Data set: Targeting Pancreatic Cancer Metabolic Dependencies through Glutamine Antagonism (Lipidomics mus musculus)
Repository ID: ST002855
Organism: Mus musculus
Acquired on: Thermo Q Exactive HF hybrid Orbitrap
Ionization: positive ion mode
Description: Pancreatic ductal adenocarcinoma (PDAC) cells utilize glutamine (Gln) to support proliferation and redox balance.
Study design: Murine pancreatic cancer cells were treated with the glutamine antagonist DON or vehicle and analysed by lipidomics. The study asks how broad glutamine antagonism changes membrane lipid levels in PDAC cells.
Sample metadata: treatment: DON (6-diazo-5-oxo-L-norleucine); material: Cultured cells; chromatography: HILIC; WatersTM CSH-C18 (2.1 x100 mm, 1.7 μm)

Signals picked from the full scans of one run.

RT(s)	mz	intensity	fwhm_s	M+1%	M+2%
835	802.6415	9.7e4	7	-	-
835	1264.8311	6.0e4	8	-	-
835	816.5878	5.8e4	8	-	-
835	403.3047	5.2e4	25	-	-
835	388.3415	5.0e4	14	-	-
835	552.1963	4.7e4	51	-	-
835	758.4831	3.6e4	41	-	-
835	501.4984	3.0e4	26	-	-
835	394.3005	2.9e4	25	-	-
835	394.2942	2.8e4	19	-	-
835	519.4151	2.6e4	57	-	-
835	560.9488	2.5e4	18	-	-
835	517.4238	2.3e4	48	-	-
835	480.3296	2.2e4	13	-	-
836	742.5371	1.2e5	7	-	-
836	820.5821	7.6e4	8	-	-
836	537.8782	7.6e4	14	-	-
836	632.5276	5.6e4	51	-	-
836	528.4730	5.0e4	33	48	-
836	786.9960	5.0e4	6	-	-
836	424.2671	4.2e4	58	-	-
836	686.4477	3.7e4	23	-	-
836	414.2690	3.6e4	74	-	-
836	521.1177	3.4e4	44	-	-
836	464.3728	3.4e4	8	-	-
836	572.3612	3.4e4	41	-	-
836	479.3263	3.2e4	85	-	-
838	828.6579	1.6e5	4	48	-
838	858.5973	1.5e5	4	58	-
838	866.5402	1.5e5	8	-	-
838	820.6192	1.3e5	8	43	-
838	797.5905	1.3e5	6	134	-
838	790.6420	1.2e5	6	40	-
838	372.3183	1.2e5	77	-	-
838	884.5677	8.3e4	8	-	-
838	651.2103	7.2e4	9	-	-
838	1231.3615	6.8e4	6	-	-
838	547.4713	5.6e4	7	-	-
838	824.6149	5.3e4	6	-	-
838	429.4297	5.1e4	102	-	-
